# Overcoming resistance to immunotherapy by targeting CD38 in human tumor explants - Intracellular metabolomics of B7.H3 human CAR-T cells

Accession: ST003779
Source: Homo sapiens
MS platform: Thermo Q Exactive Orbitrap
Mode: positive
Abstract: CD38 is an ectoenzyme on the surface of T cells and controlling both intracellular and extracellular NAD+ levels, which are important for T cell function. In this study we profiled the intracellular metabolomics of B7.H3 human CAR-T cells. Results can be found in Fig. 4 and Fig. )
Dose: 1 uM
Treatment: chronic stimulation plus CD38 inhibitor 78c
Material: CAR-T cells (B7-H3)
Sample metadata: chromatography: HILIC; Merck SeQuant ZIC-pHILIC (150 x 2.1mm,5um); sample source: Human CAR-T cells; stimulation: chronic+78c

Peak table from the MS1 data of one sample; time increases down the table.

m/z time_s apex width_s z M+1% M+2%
235.165 112 3.5e5 7 - - -
240.121 112 3.4e5 7 - - -
570.321 112 3.3e5 21 - - -
269.175 112 3.3e5 7 - - -
115.076 112 3.2e5 13 - - -
244.227 112 2.8e5 9 - - -
121.101 112 2.5e5 5 - - -
311.222 112 2.5e5 13 - - -
283.191 112 2.3e5 13 - - -
524.373 113 1.1e6 20 - - -
522.357 113 9.5e5 21 1 50 -
267.196 113 3.8e5 21 - - -
696.439 113 3.5e5 9 - - -
307.189 113 3.3e5 32 - - -
320.171 113 2.8e5 9 - - -
239.128 114 7.7e5 10 - - -
211.170 114 3.7e5 18 - - -
584.357 114 3.6e5 21 2 79 -
175.149 114 3.4e5 10 - - -
369.080 114 3.3e5 6 - - -
622.403 114 3.3e5 13 - - -
401.263 114 2.9e5 13 - - -
326.254 114 2.7e5 6 - - -
299.149 114 2.6e5 12 - - -
390.072 115 1.5e6 9 - - -
496.341 115 1.5e6 17 - - -
309.227 115 9.9e5 10 - - -
317.244 115 9.5e5 9 - - -
296.132 115 8.5e5 10 - - -
192.139 115 7.2e5 10 - - -
446.297 115 5.6e5 10 - - -
494.325 115 5.2e5 15 - - -
606.371 115 4.9e5 17 - - -
534.350 115 4.6e5 13 - - -
496.305 115 4.6e5 21 - - -
372.223 115 4.5e5 8 - - -
269.139 115 4.2e5 13 - - -
123.081 115 4.2e5 21 - - -
650.397 115 4.0e5 18 - - -
269.211 115 3.9e5 13 - - -
